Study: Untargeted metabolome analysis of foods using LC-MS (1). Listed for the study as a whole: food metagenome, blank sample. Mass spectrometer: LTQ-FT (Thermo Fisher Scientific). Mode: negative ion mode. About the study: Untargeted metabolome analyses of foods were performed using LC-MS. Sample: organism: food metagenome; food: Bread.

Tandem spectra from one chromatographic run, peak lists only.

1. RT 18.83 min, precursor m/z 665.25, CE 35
**>30%** 531.30
**10-30%** 323.04; 629.08
**<10%** 340.86; 383.21; 424.93; 503.25; 532.30; 535.43; 575.37

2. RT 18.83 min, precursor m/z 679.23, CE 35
**>30%** 531.34; 545.15
**10-30%** 219.12; 425.19; 485.01; 504.28; 550.28; 587.50; 643.35; 661.65

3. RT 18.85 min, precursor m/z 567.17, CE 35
**>30%** 531.22

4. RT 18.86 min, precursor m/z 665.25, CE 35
**>30%** 531.20
**10-30%** 383.30; 503.05; 629.13
**<10%** 294.97; 323.19; 340.83; 425.00; 485.40; 535.26

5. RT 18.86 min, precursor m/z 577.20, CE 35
**>30%** 531.22

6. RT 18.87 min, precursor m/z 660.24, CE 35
**>30%** 531.22

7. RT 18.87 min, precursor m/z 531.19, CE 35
**>30%** 179.03; 207.09; 303.16; 351.16; 369.21
**10-30%** 161.04; 221.02; 315.28; 513.29
**<10%** 281.00

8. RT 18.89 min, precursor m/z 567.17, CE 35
**>30%** 531.23

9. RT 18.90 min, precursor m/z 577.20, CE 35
**>30%** 531.33

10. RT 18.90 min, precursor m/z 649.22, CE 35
**>30%** 531.41
**10-30%** 279.24; 603.20; 604.92
**<10%** 304.30; 450.16; 503.48; 520.28; 542.37; 631.04

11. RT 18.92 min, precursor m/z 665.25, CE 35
**>30%** 503.11; 531.13; 629.27
**10-30%** 220.92; 294.98; 323.11; 340.85; 383.18; 425.15; 485.13

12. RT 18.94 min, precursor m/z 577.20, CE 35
**>30%** 531.27

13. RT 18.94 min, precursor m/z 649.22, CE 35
**>30%** 279.01; 531.39
**10-30%** 487.34; 515.15; 519.13; 535.27; 559.15; 588.56; 603.30; 612.38

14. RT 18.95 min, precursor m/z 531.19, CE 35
**>30%** 161.08; 178.94; 221.00; 303.21; 351.18; 369.27
**10-30%** 207.15; 280.88
**<10%** 262.82; 471.19

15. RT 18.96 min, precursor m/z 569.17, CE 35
**>30%** 531.26; 532.23
**10-30%** 533.24

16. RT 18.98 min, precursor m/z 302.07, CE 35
**>30%** 133.94; 242.09
**10-30%** 258.20; 265.96; 284.08
**<10%** 151.09; 161.06; 170.06; 257.15; 272.19

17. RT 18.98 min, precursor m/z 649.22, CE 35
**>30%** 279.14; 531.32; 588.21; 613.05
**10-30%** 306.99; 504.15; 581.23; 603.09; 616.29; 625.43

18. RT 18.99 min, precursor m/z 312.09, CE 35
**>30%** 133.97; 265.96

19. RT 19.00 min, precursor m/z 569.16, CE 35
**>30%** 531.20; 532.22
**10-30%** 533.35

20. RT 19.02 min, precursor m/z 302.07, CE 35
**>30%** 134.01; 242.10
**10-30%** 258.12; 266.37; 283.18; 284.02
**<10%** 151.06; 169.07; 186.81; 257.46

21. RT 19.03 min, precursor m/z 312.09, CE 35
**>30%** 134.03; 265.98

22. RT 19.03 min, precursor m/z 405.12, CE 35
**>30%** 369.17

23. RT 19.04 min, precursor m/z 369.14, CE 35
**>30%** 178.92; 207.14
**10-30%** 112.86; 118.93; 130.89; 143.06; 160.89
**<10%** 125.07; 149.01; 310.97

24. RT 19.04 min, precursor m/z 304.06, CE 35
**>30%** 133.99; 151.07; 188.87; 242.21; 244.20; 259.15; 259.99; 265.98; 285.98
**10-30%** 182.22

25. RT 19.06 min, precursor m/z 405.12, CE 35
**>30%** 369.16

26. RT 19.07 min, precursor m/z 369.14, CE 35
**>30%** 179.00; 207.08
**10-30%** 112.98; 118.94; 143.00; 161.01
**<10%** 125.00; 130.93; 148.94; 323.24

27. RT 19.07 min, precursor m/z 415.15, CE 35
**>30%** 369.15

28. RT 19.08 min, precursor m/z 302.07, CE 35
**>30%** 242.07; 258.15
**10-30%** 134.12; 266.10; 283.67
**<10%** 151.08; 161.07; 167.75; 227.02; 284.33

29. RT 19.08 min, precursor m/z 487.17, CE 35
**>30%** 397.20; 415.17; 442.94; 469.58
**10-30%** 157.15; 158.32; 219.24; 360.72; 449.39; 451.20

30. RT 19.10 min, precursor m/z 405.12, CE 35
**>30%** 369.25

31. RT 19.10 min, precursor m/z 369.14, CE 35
**>30%** 142.93; 178.99; 207.13
**10-30%** 112.91; 118.93; 130.93; 160.97
**<10%** 124.88; 148.92; 311.10

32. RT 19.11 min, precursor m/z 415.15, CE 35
**>30%** 369.15

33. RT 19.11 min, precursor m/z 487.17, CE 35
**>30%** 219.10; 303.14; 369.14; 398.46; 442.76; 449.05; 451.32; 467.23
**10-30%** 199.18; 366.05

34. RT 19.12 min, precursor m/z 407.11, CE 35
**>30%** 369.17
**10-30%** 370.16; 371.25

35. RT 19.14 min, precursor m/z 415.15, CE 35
**>30%** 369.27

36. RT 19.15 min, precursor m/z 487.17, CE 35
**>30%** 307.01; 325.08; 342.48; 343.15; 398.72; 441.06; 443.35; 449.10; 451.20; 469.25

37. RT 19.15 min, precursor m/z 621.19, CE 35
**>30%** 279.05; 340.90; 425.04; 443.10; 503.16; 505.36; 531.32; 556.41
**10-30%** 383.14; 585.18

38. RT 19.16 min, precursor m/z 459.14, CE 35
**>30%** 369.23
**10-30%** 413.21
**<10%** 279.11; 297.18; 305.21; 330.77; 340.96; 401.07; 414.59; 423.17

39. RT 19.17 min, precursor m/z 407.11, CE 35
**>30%** 369.23
**10-30%** 370.21; 371.17
**<10%** 388.98

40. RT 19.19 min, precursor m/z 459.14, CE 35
**>30%** 369.24
**10-30%** 341.01; 413.09
**<10%** 295.19; 297.08; 359.27; 370.10; 414.07; 428.59; 440.98

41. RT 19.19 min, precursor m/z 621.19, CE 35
**>30%** 279.10; 280.97; 341.01; 443.25; 503.13; 505.33; 531.27
**10-30%** 322.83; 383.19; 391.54

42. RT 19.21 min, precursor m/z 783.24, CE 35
**>30%** 502.82; 545.34; 665.12
**10-30%** 340.90; 424.88; 443.06; 587.19; 604.65; 605.25
**<10%** 383.18

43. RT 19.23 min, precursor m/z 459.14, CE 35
**>30%** 369.23
**10-30%** 139.97; 161.04; 297.24; 340.91; 401.10; 413.09; 422.06; 441.17
**<10%** 339.86

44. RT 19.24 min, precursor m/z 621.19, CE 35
**>30%** 279.12; 338.15; 340.85; 383.23; 424.92; 442.85; 502.99; 505.32
**10-30%** 531.20; 556.35

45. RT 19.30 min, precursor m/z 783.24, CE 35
**>30%** 503.06; 665.11
**10-30%** 340.86; 425.00; 442.73; 587.16; 604.47
**<10%** 383.33; 545.23; 605.18

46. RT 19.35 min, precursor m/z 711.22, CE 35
**>30%** 665.22
**10-30%** 341.26; 502.91; 545.33; 674.94
**<10%** 577.15; 590.59; 592.99; 615.05; 672.80

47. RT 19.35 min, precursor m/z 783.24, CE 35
**>30%** 665.12
**10-30%** 341.10; 442.98; 502.58; 545.26; 587.02; 605.02
**<10%** 340.35; 383.20; 603.50

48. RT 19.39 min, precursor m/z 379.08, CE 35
**>30%** 160.95; 179.00; 341.06
**10-30%** 142.98; 221.02; 280.76; 343.21
**<10%** 162.14; 262.95; 310.98

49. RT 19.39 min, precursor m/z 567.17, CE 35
**>30%** 531.30
**<10%** 369.20

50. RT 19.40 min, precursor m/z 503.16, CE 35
**>30%** 161.01; 178.97; 280.87; 323.14; 341.12; 385.22; 443.06; 467.14; 473.21
**10-30%** 457.42

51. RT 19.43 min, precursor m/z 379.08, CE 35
**>30%** 161.05; 178.99; 341.08
**10-30%** 280.90
**<10%** 143.03; 221.07; 262.70; 282.81; 342.13; 343.25

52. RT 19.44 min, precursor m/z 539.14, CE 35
**>30%** 503.23
**10-30%** 160.98; 178.83; 341.02; 383.28; 425.02; 442.81; 504.26; 505.11
**<10%** 483.23

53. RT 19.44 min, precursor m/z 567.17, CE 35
**>30%** 531.30
**<10%** 369.28

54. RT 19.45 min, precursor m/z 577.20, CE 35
**>30%** 531.27
**<10%** 235.07

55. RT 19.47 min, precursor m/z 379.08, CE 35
**>30%** 160.94; 178.96; 341.08
**10-30%** 221.04; 262.74; 281.09
**<10%** 162.02; 163.00; 342.24; 343.23

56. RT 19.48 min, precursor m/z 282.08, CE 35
**>30%** 149.95
**<10%** 133.07

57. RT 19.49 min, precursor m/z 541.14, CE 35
**>30%** 340.93; 503.25; 504.26
**10-30%** 161.07; 178.96; 198.95; 323.12; 425.02; 443.02; 505.21

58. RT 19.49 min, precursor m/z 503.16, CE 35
**>30%** 160.95; 178.98; 323.30; 340.89; 385.18; 467.13
**10-30%** 220.86; 442.96; 473.40; 483.23

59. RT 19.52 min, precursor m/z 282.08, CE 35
**>30%** 150.04
**<10%** 132.89

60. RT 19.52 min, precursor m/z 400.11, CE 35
**>30%** 116.93
**10-30%** 282.22
**<10%** 251.01; 259.83; 310.27; 311.16; 340.16; 341.91; 355.89; 364.21
